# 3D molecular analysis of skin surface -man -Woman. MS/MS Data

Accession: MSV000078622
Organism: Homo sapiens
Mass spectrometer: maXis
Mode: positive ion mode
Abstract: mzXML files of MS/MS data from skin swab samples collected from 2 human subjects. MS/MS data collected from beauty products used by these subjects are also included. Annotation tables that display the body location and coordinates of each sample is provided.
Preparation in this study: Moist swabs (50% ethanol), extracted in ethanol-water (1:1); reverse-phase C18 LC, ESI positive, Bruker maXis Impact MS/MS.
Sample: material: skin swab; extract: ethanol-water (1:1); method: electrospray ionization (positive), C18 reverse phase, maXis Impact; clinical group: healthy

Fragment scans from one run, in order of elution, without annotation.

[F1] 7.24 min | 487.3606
  87.029 (8)
  107.087 (7)
  168.821 (7)
  172.877 (8)
  186.071 (7)
  186.941 (7)
  315.182 (8)
  342.288 (7)
  343.689 (11)
  367.988 (8)
  374.442 (7)
  422.997 (10)
  423.247 (8)
  451.325 (8)
  453.297 (8)
  484.938 (8)
  485.344 (13)
  487.359 (100)

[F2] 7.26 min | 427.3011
  149.095 (12)
  160.971 (11)
  175.185 (12)
  209.054 (10)
  227.124 (11)
  249.130 (10)
  311.295 (16)
  329.688 (13)
  357.387 (14)
  365.192 (11)
  383.171 (10)
  411.299 (11)
  413.372 (10)
  420.276 (11)
  425.213 (65)
  425.264 (10)
  425.322 (16)
  427.300 (100)

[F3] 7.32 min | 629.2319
  93.073 (15)
  105.038 (15)
  128.061 (12)
  155.089 (15)
  161.127 (16)
  179.909 (13)
  252.908 (15)
  261.108 (24)
  280.138 (17)
  312.137 (13)
  428.212 (15)
  439.352 (13)
  455.334 (13)
  468.147 (14)
  566.435 (13)
  627.379 (14)
  627.417 (19)
  629.238 (100)

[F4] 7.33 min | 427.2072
  208.882 (6)
  218.841 (8)
  223.236 (6)
  252.175 (6)
  275.190 (6)
  311.287 (12)
  357.248 (7)
  369.200 (6)
  369.288 (5)
  387.249 (6)
  408.317 (7)
  411.250 (5)
  416.754 (6)
  416.786 (6)
  425.031 (6)
  425.215 (8)
  425.340 (7)
  427.207 (100)

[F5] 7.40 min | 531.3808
  159.879 (5)
  203.196 (7)
  227.136 (5)
  233.123 (5)
  295.073 (7)
  297.186 (6)
  313.186 (7)
  327.232 (5)
  357.756 (6)
  364.226 (6)
  367.241 (8)
  377.255 (6)
  407.243 (6)
  465.794 (5)
  515.359 (6)
  529.336 (5)
  529.369 (5)
  531.383 (100)

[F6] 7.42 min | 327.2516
  107.087 (25)
  109.103 (23)
  127.111 (74)
  141.024 (23)
  153.122 (30)
  179.087 (26)
  190.160 (25)
  227.049 (26)
  243.228 (23)
  256.064 (25)
  256.963 (26)
  284.251 (28)
  285.284 (64)
  310.346 (26)
  325.136 (23)
  325.198 (48)
  325.264 (43)
  327.254 (100)

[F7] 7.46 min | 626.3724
  147.126 (47)
  227.085 (47)
  299.231 (38)
  338.097 (41)
  340.344 (40)
  409.123 (100)
  489.256 (42)
  525.311 (39)
  530.300 (43)
  573.334 (43)
  573.548 (41)
  582.151 (52)
  586.052 (47)
  592.381 (77)
  592.867 (58)
  593.383 (93)
  599.752 (38)
  623.403 (44)

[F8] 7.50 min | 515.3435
  112.026 (29)
  232.155 (25)
  285.265 (24)
  301.207 (25)
  308.236 (24)
  350.251 (26)
  375.271 (24)
  378.892 (23)
  388.255 (34)
  417.246 (32)
  418.254 (28)
  452.209 (25)
  468.853 (26)
  482.811 (58)
  512.312 (72)
  512.813 (24)
  513.824 (23)
  515.347 (100)

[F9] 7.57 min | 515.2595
  105.066 (23)
  133.105 (21)
  142.935 (21)
  160.948 (19)
  224.027 (21)
  268.254 (19)
  291.154 (24)
  310.308 (21)
  313.214 (17)
  455.270 (19)
  483.314 (18)
  491.280 (18)
  506.761 (20)
  512.302 (23)
  512.800 (18)
  513.274 (20)
  513.409 (24)
  515.264 (100)

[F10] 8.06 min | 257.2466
  89.065 (41)
  91.056 (30)
  103.076 (30)
  121.095 (32)
  139.111 (28)
  223.137 (30)
  237.219 (31)
  239.234 (17)
  257.246 (100)

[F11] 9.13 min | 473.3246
  78.020 (9)
  134.999 (10)
  136.984 (6)
  200.947 (7)
  269.952 (8)
  320.862 (7)
  336.912 (9)
  360.324 (5)
  393.841 (6)
  404.321 (6)
  404.822 (7)
  404.930 (7)
  414.380 (6)
  439.342 (8)
  470.396 (12)
  471.327 (9)
  471.374 (7)
  473.329 (100)

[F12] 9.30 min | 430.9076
  157.103 (14)
  158.957 (25)
  189.990 (9)
  226.951 (100)
  227.961 (13)
  229.162 (18)
  252.870 (11)
  294.317 (15)
  294.942 (22)
  311.062 (16)
  362.928 (25)
  385.171 (11)
  400.376 (20)
  411.359 (16)
  413.367 (18)
  429.197 (12)
  429.296 (10)
  430.911 (13)

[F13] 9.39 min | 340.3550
  97.858 (3)
  111.116 (31)
  135.016 (36)
  150.179 (3)
  177.182 (4)
  205.209 (38)
  303.306 (31)
  317.171 (18)
  321.889 (4)
  337.002 (15)
  338.104 (48)
  338.216 (15)
  338.344 (9)
  338.714 (15)
  340.358 (100)

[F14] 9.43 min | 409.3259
  183.175 (3)
  187.807 (5)
  197.162 (4)
  206.146 (5)
  217.105 (3)
  227.175 (4)
  237.302 (5)
  253.199 (4)
  273.144 (3)
  284.731 (3)
  315.324 (5)
  371.276 (4)
  376.058 (6)
  401.134 (4)
  402.119 (4)
  406.718 (4)
  407.359 (5)
  409.326 (100)

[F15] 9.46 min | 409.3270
  160.002 (31)
  191.177 (38)
  221.126 (25)
  222.157 (47)
  226.945 (25)
  228.960 (33)
  270.999 (35)
  272.932 (47)
  304.712 (39)
  318.157 (26)
  329.175 (25)
  350.162 (33)
  363.356 (19)
  371.271 (25)
  392.668 (14)
  407.175 (32)
  407.360 (38)
  409.330 (100)

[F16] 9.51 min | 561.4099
  312.354 (17)
  336.111 (15)
  337.112 (23)
  355.031 (18)
  357.021 (16)
  357.074 (19)
  379.240 (23)
  426.220 (18)
  493.389 (14)
  500.444 (14)
  532.340 (14)
  537.828 (22)
  544.202 (14)
  557.426 (15)
  558.423 (17)
  559.274 (15)
  559.382 (36)
  561.412 (100)

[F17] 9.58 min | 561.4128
  128.898 (11)
  205.139 (14)
  243.182 (11)
  294.311 (10)
  303.089 (10)
  313.348 (11)
  354.904 (9)
  355.047 (9)
  425.888 (12)
  431.918 (12)
  520.005 (11)
  535.827 (9)
  545.365 (13)
  558.418 (11)
  558.843 (20)
  558.890 (11)
  559.397 (16)
  561.411 (100)

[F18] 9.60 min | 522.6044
  157.108 (3)
  218.868 (3)
  243.766 (3)
  258.276 (4)
  270.308 (7)
  274.065 (3)
  298.342 (7)
  376.440 (4)
  423.165 (3)
  453.306 (3)
  468.940 (3)
  474.919 (3)
  475.574 (3)
  486.338 (4)
  517.526 (4)
  519.405 (3)
  520.468 (4)
  522.597 (100)

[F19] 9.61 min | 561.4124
  105.068 (53)
  113.139 (81)
  216.923 (83)
  315.285 (59)
  359.890 (55)
  362.955 (61)
  367.340 (67)
  378.827 (56)
  429.280 (55)
  441.853 (70)
  501.207 (70)
  501.385 (58)
  517.376 (66)
  542.821 (95)
  559.257 (53)
  559.331 (64)
  559.387 (64)
  559.434 (100)

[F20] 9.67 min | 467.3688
  245.968 (9)
  265.969 (12)
  304.016 (8)
  321.140 (6)
  331.897 (11)
  337.157 (6)
  349.266 (12)
  390.027 (6)
  405.186 (13)
  426.037 (7)
  443.420 (8)
  460.479 (7)
  465.082 (8)
  465.164 (20)
  465.219 (5)
  465.443 (9)
  467.371 (100)

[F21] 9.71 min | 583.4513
  121.101 (10)
  226.931 (12)
  226.951 (11)
  246.942 (13)
  362.916 (12)
  514.427 (11)
  538.673 (11)
  547.099 (16)
  569.383 (16)
  579.922 (11)
  580.531 (11)
  580.681 (12)
  580.726 (13)
  580.766 (12)
  581.389 (100)
  581.716 (12)
  581.895 (48)
  583.450 (96)

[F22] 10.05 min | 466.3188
  133.077 (14)
  203.176 (28)
  226.243 (4)
  226.950 (32)
  228.957 (21)
  279.259 (29)
  341.332 (31)
  354.132 (35)
  362.936 (16)
  385.362 (18)
  427.356 (32)
  430.897 (27)
  431.283 (13)
  431.327 (6)
  443.222 (25)
  464.347 (30)
  464.742 (22)
  466.314 (100)

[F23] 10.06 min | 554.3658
  199.210 (35)
  226.956 (43)
  226.977 (42)
  339.070 (33)
  397.228 (32)
  453.323 (38)
  481.203 (35)
  549.355 (42)
  549.831 (42)
  551.396 (35)
  551.627 (48)
  551.692 (37)
  551.905 (39)
  552.018 (71)
  552.372 (47)
  552.642 (31)
  552.682 (36)
  554.367 (100)

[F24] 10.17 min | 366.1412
  118.024 (41)
  207.996 (51)
  220.800 (57)
  235.133 (65)
  328.240 (51)
  336.889 (57)
  366.138 (100)

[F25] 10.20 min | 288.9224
  136.002 (34)
  139.138 (39)
  166.949 (31)
  205.992 (40)
  216.949 (50)
  220.935 (100)
  221.742 (26)
  230.266 (25)
  232.892 (29)
  236.916 (30)
  238.948 (33)
  247.894 (35)
  249.215 (42)
  249.923 (43)
  271.878 (25)
  286.241 (37)
  286.284 (32)
  287.292 (41)

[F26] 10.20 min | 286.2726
  116.114 (53)
  214.924 (73)
  220.935 (100)
  221.941 (69)
  243.132 (76)
  245.899 (38)
  265.238 (63)
  268.956 (68)
